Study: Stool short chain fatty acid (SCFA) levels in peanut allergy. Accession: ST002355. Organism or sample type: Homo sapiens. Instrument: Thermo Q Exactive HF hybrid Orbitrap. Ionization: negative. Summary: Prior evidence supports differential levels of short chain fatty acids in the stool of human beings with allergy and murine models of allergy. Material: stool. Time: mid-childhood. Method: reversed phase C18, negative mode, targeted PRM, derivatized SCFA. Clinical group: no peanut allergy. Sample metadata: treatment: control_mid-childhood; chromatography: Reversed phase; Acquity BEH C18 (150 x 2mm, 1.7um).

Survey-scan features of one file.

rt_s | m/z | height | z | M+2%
349 | 267.9233 | 9.1e3 | - | -
349 | 464.8686 | 8.6e3 | - | -
349 | 332.9158 | 6.7e3 | - | -
349 | 216.8884 | 6.6e3 | - | -
349 | 292.9863 | 1.0e4 | - | -
349 | 177.9045 | 9.5e3 | - | -
349 | 268.9203 | 8.0e3 | - | -
349 | 433.8362 | 6.7e3 | - | -
350 | 174.9960 | 1.7e4 | - | -
350 | 180.9289 | 1.3e4 | - | -
350 | 312.8844 | 1.0e4 | - | -
350 | 313.8801 | 8.5e3 | - | -
350 | 209.9182 | 7.2e3 | - | -
350 | 379.9214 | 1.3e4 | - | -
350 | 189.0759 | 1.0e4 | - | -
350 | 222.9187 | 8.3e3 | - | -
350 | 462.8785 | 7.9e3 | - | -
350 | 387.8757 | 7.0e3 | - | -
350 | 243.0100 | 5.9e3 | - | -
350 | 240.9241 | 1.0e4 | - | -
350 | 235.9896 | 8.9e3 | - | -
350 | 188.8866 | 8.1e3 | - | -
350 | 306.8770 | 7.7e3 | - | -
350 | 168.9472 | 7.2e3 | - | -
350 | 356.9404 | 6.0e3 | - | -
350 | 247.9231 | 2.1e4 | - | -
350 | 181.0151 | 1.1e4 | - | -
350 | 164.0454 | 9.3e3 | - | -
350 | 352.8728 | 7.4e3 | - | -
351 | 163.9402 | 7.3e3 | - | -
351 | 265.9273 | 1.0e4 | - | -
351 | 215.0666 | 6.0e3 | - | -
351 | 156.0654 | 7.4e3 | - | -
351 | 426.8478 | 6.9e3 | - | -
352 | 197.9222 | 8.4e3 | - | -
352 | 385.9385 | 7.6e3 | - | -
352 | 384.8623 | 6.4e3 | - | -
352 | 274.9599 | 6.6e3 | - | -
352 | 390.8739 | 7.5e3 | - | -
352 | 174.0842 | 6.2e3 | - | -
352 | 250.9151 | 6.1e3 | - | -
353 | 165.9295 | 8.7e3 | - | -
353 | 384.8745 | 7.7e3 | - | -
353 | 423.8424 | 6.5e3 | - | -
353 | 366.9301 | 6.4e3 | - | -
353 | 305.9172 | 1.1e4 | - | -
353 | 388.8735 | 9.6e3 | - | -
353 | 196.8937 | 8.0e3 | - | -
353 | 352.9117 | 7.9e3 | - | -
353 | 345.8636 | 7.8e3 | - | -
353 | 295.8813 | 7.2e3 | - | -
353 | 187.8726 | 1.7e4 | - | -
353 | 265.9101 | 7.6e3 | - | -
353 | 272.8799 | 6.5e3 | - | -
353 | 288.8582 | 6.5e3 | - | -
353 | 186.1125 | 6.0e3 | - | -
353 | 217.0710 | 7.3e3 | - | -
353 | 430.9277 | 6.8e3 | - | -
353 | 417.9246 | 6.2e3 | - | -
354 | 183.9135 | 7.3e3 | - | -
354 | 470.8856 | 7.2e3 | - | -
354 | 213.0372 | 6.7e3 | - | -
354 | 231.0868 | 6.6e3 | - | -
354 | 168.8351 | 7.6e3 | - | -
354 | 151.0388 | 7.1e3 | - | -
354 | 383.8509 | 7.0e3 | - | -
354 | 255.8215 | 1.9e4 | - | -
354 | 324.9421 | 8.0e3 | - | -
354 | 237.9555 | 7.4e3 | - | -
354 | 187.8878 | 6.8e3 | - | -
354 | 462.8784 | 6.8e3 | - | -
354 | 197.8070 | 1.1e4 | - | -
354 | 343.8931 | 8.6e3 | - | -
354 | 369.8605 | 7.9e3 | - | -
354 | 279.9542 | 7.9e3 | - | -
354 | 226.8995 | 7.4e3 | - | -
355 | 257.8187 | 1.8e4 | - | -
355 | 189.8697 | 9.9e3 | - | -
355 | 314.8732 | 6.4e3 | - | -
355 | 203.8435 | 6.6e3 | - | -
355 | 271.0820 | 6.5e3 | - | -
355 | 488.8279 | 6.0e3 | - | -
355 | 433.8362 | 6.0e3 | - | -
355 | 174.9139 | 1.8e4 | - | -
355 | 168.9478 | 7.6e3 | - | -
355 | 195.8100 | 7.0e3 | - | -
355 | 158.8917 | 6.7e3 | - | -
355 | 291.8741 | 6.6e3 | - | -
355 | 152.8825 | 6.4e3 | - | -
355 | 464.8686 | 6.3e3 | - | -
355 | 187.0133 | 8.2e3 | - | -
356 | 228.0410 | 6.3e3 | - | -
356 | 249.9341 | 1.5e4 | - | -
356 | 219.8619 | 1.2e4 | - | -
356 | 181.9309 | 7.7e3 | - | -
356 | 170.8321 | 1.4e4 | - | -
357 | 185.0421 | 8.1e3 | - | -
357 | 191.9303 | 6.5e3 | - | -
357 | 377.0653 | 1.4e4 | - | -
357 | 238.8705 | 7.7e3 | - | -
357 | 329.1059 | 7.2e3 | - | -
357 | 201.1123 | 6.8e3 | - | -
357 | 259.1183 | 5.8e3 | - | -
357 | 409.0761 | 1.3e4 | - | -
357 | 292.8998 | 6.6e3 | - | -
357 | 387.0942 | 2.3e4 | - | -
357 | 215.0666 | 7.3e3 | - | -
357 | 259.0132 | 6.9e3 | - | -
357 | 250.9151 | 6.4e3 | - | -
358 | 404.0842 | 1.5e4 | - | -
358 | 342.0918 | 1.5e4 | - | -
358 | 187.0602 | 8.7e3 | - | -
358 | 291.0731 | 7.5e3 | - | -
358 | 383.8510 | 5.9e3 | - | -
358 | 174.9329 | 6.1e3 | - | -
358 | 200.9967 | 1.8e4 | - | -
358 | 174.9966 | 1.6e4 | - | -
358 | 181.0159 | 1.1e4 | - | -
358 | 219.8447 | 7.8e3 | - | -
358 | 213.0760 | 6.3e3 | - | -
358 | 308.9115 | 6.1e3 | - | -
359 | 301.9178 | 1.7e4 | - | -
359 | 163.0389 | 6.2e3 | - | -
359 | 242.8752 | 6.1e3 | - | -
359 | 323.9000 | 6.0e3 | - | -
359 | 173.0445 | 7.2e3 | - | -
359 | 199.0015 | 6.5e3 | - | -
359 | 173.9360 | 6.4e3 | - | -
360 | 385.9386 | 7.4e3 | - | -
360 | 460.8565 | 6.6e3 | - | -
360 | 180.9295 | 1.2e4 | - | -
360 | 315.8633 | 1.2e4 | - | -
360 | 239.0919 | 9.8e3 | - | -
360 | 209.9181 | 8.3e3 | - | -
360 | 274.9599 | 6.9e3 | - | -
360 | 321.9419 | 6.5e3 | - | -
361 | 174.9966 | 1.5e4 | - | -
361 | 159.1014 | 9.3e3 | - | -
361 | 366.8743 | 6.8e3 | - | -
361 | 231.0868 | 6.5e3 | - | -
361 | 433.8361 | 6.0e3 | - | -
361 | 237.8970 | 8.0e3 | - | -
361 | 284.0885 | 7.1e3 | - | -
361 | 236.9358 | 6.0e3 | - | -
361 | 161.0444 | 6.5e3 | - | -
362 | 345.8637 | 8.6e3 | - | -
362 | 400.9089 | 8.0e3 | - | -
362 | 217.0710 | 7.2e3 | - | -
362 | 172.8292 | 7.0e3 | - | -
362 | 352.9116 | 6.9e3 | - | -
362 | 151.0388 | 6.8e3 | - | -
362 | 426.8477 | 6.6e3 | - | -
362 | 173.0445 | 6.5e3 | - | -
362 | 259.8156 | 6.3e3 | - | -
362 | 198.9218 | 7.1e3 | - | -
362 | 259.1183 | 6.7e3 | - | -
362 | 356.9404 | 7.1e3 | - | -
362 | 231.8626 | 6.2e3 | - | -
363 | 329.1061 | 6.7e3 | - | -
363 | 432.8647 | 6.5e3 | - | -
363 | 233.9175 | 5.8e3 | - | -
363 | 150.8854 | 5.8e3 | - | -
363 | 265.9100 | 8.0e3 | - | -
363 | 470.8855 | 7.2e3 | - | -
363 | 285.0975 | 6.1e3 | - | -
363 | 243.9555 | 1.0e4 | - | -
363 | 326.8791 | 8.0e3 | - | -
363 | 312.8752 | 6.2e3 | - | -
363 | 187.9104 | 7.7e3 | - | -
363 | 168.9477 | 7.3e3 | - | -
363 | 444.8906 | 6.8e3 | - | -
364 | 250.9151 | 8.1e3 | - | -
364 | 464.8685 | 6.5e3 | - | -
364 | 387.8758 | 6.3e3 | - | -
364 | 240.9935 | 1.3e4 | - | -
364 | 235.9900 | 8.5e3 | - | -
364 | 267.9233 | 8.1e3 | - | -
364 | 172.8668 | 6.9e3 | - | -
364 | 424.9110 | 6.3e3 | - | -
364 | 200.9971 | 6.1e3 | - | -
365 | 245.8925 | 6.5e3 | - | -
365 | 257.9838 | 6.0e3 | - | -
365 | 204.9658 | 6.8e3 | - | -
365 | 291.8742 | 6.5e3 | - | -
365 | 231.1232 | 6.2e3 | - | -
365 | 266.0779 | 9.7e3 | - | -
365 | 322.8925 | 7.0e3 | - | -
365 | 269.0486 | 6.5e3 | - | -
365 | 229.0711 | 6.5e3 | - | -
366 | 261.1340 | 1.2e4 | - | -
366 | 287.9054 | 7.1e3 | - | -
366 | 251.9014 | 6.1e3 | - | -
366 | 215.0665 | 5.8e3 | - | -
366 | 242.8739 | 7.8e3 | - | -
366 | 323.8999 | 6.6e3 | - | -
366 | 433.8360 | 6.2e3 | - | -
366 | 152.9242 | 6.2e3 | - | -
366 | 341.9052 | 6.0e3 | - | -
366 | 462.8786 | 8.0e3 | - | -
366 | 400.9089 | 7.6e3 | - | -
366 | 301.9407 | 7.2e3 | - | -
367 | 153.9956 | 1.5e4 | - | -
367 | 329.1060 | 6.0e3 | - | -
367 | 353.1463 | 2.0e4 | - | -
367 | 306.8583 | 7.5e3 | - | -
367 | 151.0388 | 7.2e3 | - | -
367 | 430.9277 | 6.6e3 | - | -
367 | 267.8476 | 1.6e4 | - | -
367 | 366.8744 | 7.3e3 | - | -
367 | 312.8752 | 6.1e3 | - | -
367 | 200.0094 | 6.0e3 | - | -
367 | 173.9360 | 5.9e3 | - | -
367 | 201.1123 | 7.6e3 | - | -
367 | 432.8647 | 7.0e3 | - | -
367 | 168.9475 | 6.9e3 | - | -
367 | 152.8825 | 6.0e3 | - | -
368 | 283.0642 | 2.0e4 | - | -
368 | 174.9962 | 1.7e4 | - | -
368 | 430.8599 | 9.8e3 | - | -
368 | 266.9941 | 7.9e3 | - | -
368 | 238.8704 | 7.8e3 | - | -
368 | 181.9308 | 7.4e3 | - | -
368 | 198.9218 | 7.3e3 | - | -
368 | 433.8361 | 7.0e3 | - | -
368 | 313.8801 | 6.8e3 | - | -
368 | 186.9112 | 6.4e3 | - | -
368 | 464.8684 | 7.1e3 | - | -
368 | 274.9599 | 6.5e3 | - | -
368 | 163.9402 | 6.5e3 | - | -
368 | 261.8919 | 1.4e4 | - | -
368 | 365.8884 | 1.1e4 | - | -
368 | 155.1429 | 8.4e3 | - | -
368 | 488.8279 | 7.4e3 | - | -
368 | 271.9068 | 6.6e3 | - | -
368 | 213.0372 | 6.4e3 | - | -
368 | 287.1133 | 6.4e3 | - | -
368 | 174.9330 | 6.2e3 | - | -
368 | 196.8937 | 6.1e3 | - | -
368 | 226.9000 | 5.9e3 | - | -
369 | 259.8158 | 7.1e3 | - | -
369 | 291.8646 | 5.9e3 | - | -
369 | 156.0654 | 7.9e3 | - | -
369 | 196.9210 | 6.2e3 | - | -
369 | 282.9530 | 6.2e3 | - | -
369 | 187.8878 | 5.8e3 | - | -
370 | 423.0069 | 1.9e4 | - | -
370 | 379.0721 | 1.0e4 | - | -
370 | 321.9420 | 6.5e3 | - | -
370 | 259.9089 | 6.1e3 | - | -
370 | 168.9475 | 6.8e3 | - | -
370 | 357.0902 | 1.2e4 | - | -
370 | 322.1109 | 7.4e3 | - | -
370 | 373.1322 | 6.9e3 | - | -
371 | 373.1686 | 8.5e3 | - | -
371 | 250.0463 | 7.6e3 | - | -
371 | 231.8626 | 7.4e3 | - | -
371 | 341.9050 | 6.8e3 | - | -
371 | 162.9071 | 6.5e3 | - | -
371 | 241.1016 | 9.9e3 | - | -
371 | 271.0820 | 7.2e3 | - | -
371 | 261.0352 | 7.1e3 | - | -
371 | 215.0665 | 6.5e3 | - | -
371 | 333.9147 | 6.1e3 | - | -
371 | 306.8582 | 5.9e3 | - | -
371 | 387.8757 | 7.0e3 | - | -
371 | 388.8732 | 6.9e3 | - | -
371 | 239.0531 | 2.2e4 | - | -
371 | 400.9089 | 7.6e3 | - | -
371 | 195.8100 | 6.7e3 | - | -
372 | 350.9232 | 8.4e3 | - | -
372 | 209.0117 | 6.8e3 | - | -
372 | 238.0827 | 1.7e4 | - | -
372 | 235.8619 | 7.9e3 | - | -
372 | 343.1216 | 7.6e3 | - | -
372 | 366.9301 | 6.5e3 | - | -
372 | 163.0389 | 6.2e3 | - | -
372 | 155.8729 | 7.4e3 | - | -
372 | 203.8435 | 6.8e3 | - | -
372 | 160.9142 | 1.9e4 | - | -
372 | 160.8408 | 1.8e4 | - | -
372 | 168.8351 | 9.6e3 | - | -
372 | 323.9000 | 6.6e3 | - | -
373 | 174.9143 | 1.6e4 | - | -
373 | 186.1125 | 5.9e3 | - | -
373 | 187.9104 | 6.8e3 | - | -
373 | 244.9849 | 6.6e3 | - | -
373 | 168.9476 | 6.4e3 | - | -
373 | 169.8325 | 1.1e4 | - | -
373 | 200.1283 | 9.4e3 | - | -
373 | 199.0016 | 6.7e3 | - | -
373 | 259.0132 | 6.5e3 | - | -
373 | 444.8906 | 6.3e3 | - | -
373 | 308.9115 | 6.1e3 | - | -
373 | 384.8621 | 7.0e3 | - | -
373 | 390.8915 | 6.8e3 | - | -
374 | 172.8292 | 9.0e3 | - | -
374 | 355.9560 | 7.6e3 | - | -
374 | 433.8363 | 6.5e3 | - | -
374 | 320.0631 | 2.0e4 | - | -
374 | 353.9583 | 1.0e4 | - | -
374 | 165.9295 | 8.9e3 | - | -
374 | 196.8938 | 6.6e3 | - | -
374 | 320.8708 | 6.1e3 | - | -
374 | 266.9941 | 7.7e3 | - | -
374 | 297.0797 | 7.4e3 | - | -
374 | 176.8996 | 7.3e3 | - | -
374 | 352.9117 | 7.0e3 | - | -
375 | 324.9421 | 7.0e3 | - | -
375 | 157.0858 | 5.8e3 | - | -
375 | 180.9293 | 1.3e4 | - | -
375 | 174.9151 | 1.0e4 | - | -
375 | 183.9135 | 8.4e3 | - | -
375 | 424.9110 | 7.3e3 | - | -
375 | 260.0712 | 6.5e3 | - | -
375 | 236.9358 | 5.9e3 | - | -
375 | 174.9960 | 1.8e4 | - | -
375 | 265.9101 | 7.3e3 | - | -
375 | 426.8476 | 6.5e3 | - | -
375 | 355.8547 | 6.3e3 | - | -
375 | 168.9470 | 6.2e3 | - | -
375 | 317.9215 | 6.1e3 | - | -
375 | 151.0388 | 6.0e3 | - | -
375 | 329.1060 | 5.9e3 | - | -
376 | 299.8503 | 6.1e3 | - | -
376 | 181.0154 | 1.2e4 | - | -
376 | 263.1496 | 1.1e4 | - | -
376 | 155.1429 | 6.2e3 | - | -
376 | 287.1133 | 6.0e3 | - | -
376 | 244.9849 | 5.9e3 | - | -
376 | 214.9526 | 7.1e3 | - | -
376 | 216.8884 | 6.7e3 | - | -
376 | 373.1322 | 6.1e3 | - | -
377 | 163.0389 | 6.3e3 | - | -
377 | 203.8435 | 8.2e3 | - | -
377 | 185.9151 | 7.3e3 | - | -
377 | 168.9475 | 7.2e3 | - | -
377 | 333.9147 | 6.0e3 | - | -
377 | 287.9053 | 7.0e3 | - | -
377 | 199.0015 | 6.0e3 | - | -
377 | 184.8887 | 5.8e3 | - | -
377 | 197.0808 | 8.7e3 | - | -
377 | 242.8744 | 6.9e3 | - | -
377 | 352.8728 | 6.6e3 | - | -
377 | 176.8830 | 6.1e3 | - | -
378 | 384.8745 | 8.4e3 | - | -
378 | 211.0968 | 2.1e4 | - | -
378 | 193.0497 | 6.8e3 | - | -
378 | 424.9111 | 6.6e3 | - | -
378 | 350.0738 | 1.2e4 | - | -
378 | 284.1409 | 7.9e3 | - | -
378 | 426.8477 | 7.5e3 | - | -
378 | 272.8799 | 6.0e3 | - | -
378 | 356.9404 | 5.9e3 | - | -
379 | 373.1686 | 7.2e3 | - | -
380 | 164.0454 | 7.1e3 | - | -
380 | 168.9475 | 7.1e3 | - | -
380 | 259.9089 | 6.9e3 | - | -
380 | 282.9493 | 6.9e3 | - | -
380 | 196.9209 | 6.2e3 | - | -
380 | 195.8100 | 5.8e3 | - | -
380 | 343.8931 | 7.8e3 | - | -
380 | 444.8907 | 6.0e3 | - | -
380 | 282.0728 | 1.2e4 | - | -
380 | 390.8739 | 7.7e3 | - | -
380 | 209.9182 | 6.5e3 | - | -
380 | 306.8583 | 6.0e3 | - | -
381 | 268.9203 | 8.3e3 | - | -
381 | 164.8943 | 5.9e3 | - | -
381 | 284.9155 | 5.8e3 | - | -
381 | 320.9032 | 1.1e4 | - | -
381 | 180.9115 | 7.9e3 | - | -
381 | 235.8611 | 7.7e3 | - | -
381 | 321.9420 | 6.4e3 | - | -
381 | 204.9658 | 6.1e3 | - | -
381 | 156.0654 | 6.0e3 | - | -
381 | 405.8760 | 5.8e3 | - | -
382 | 174.9136 | 1.7e4 | - | -
382 | 295.8813 | 8.4e3 | - | -
382 | 352.8728 | 6.5e3 | - | -
382 | 323.9000 | 6.5e3 | - | -
382 | 215.0666 | 6.3e3 | - | -
382 | 231.8626 | 6.1e3 | - | -
382 | 322.8925 | 6.0e3 | - | -
382 | 259.1183 | 5.9e3 | - | -
382 | 388.8908 | 1.2e4 | - | -
382 | 174.0842 | 7.9e3 | - | -
382 | 250.9151 | 6.7e3 | - | -
382 | 306.8770 | 6.4e3 | - | -
382 | 152.9242 | 6.0e3 | - | -
382 | 159.9807 | 8.4e3 | - | -
382 | 157.0858 | 7.6e3 | - | -
382 | 430.9277 | 6.6e3 | - | -
382 | 488.8283 | 6.4e3 | - | -
382 | 312.8752 | 6.2e3 | - | -
382 | 369.8604 | 6.2e3 | - | -
382 | 267.9233 | 6.0e3 | - | -
382 | 188.8866 | 5.8e3 | - | -
382 | 163.0389 | 6.6e3 | - | -
382 | 207.9752 | 6.6e3 | - | -
382 | 219.9493 | 6.3e3 | - | -
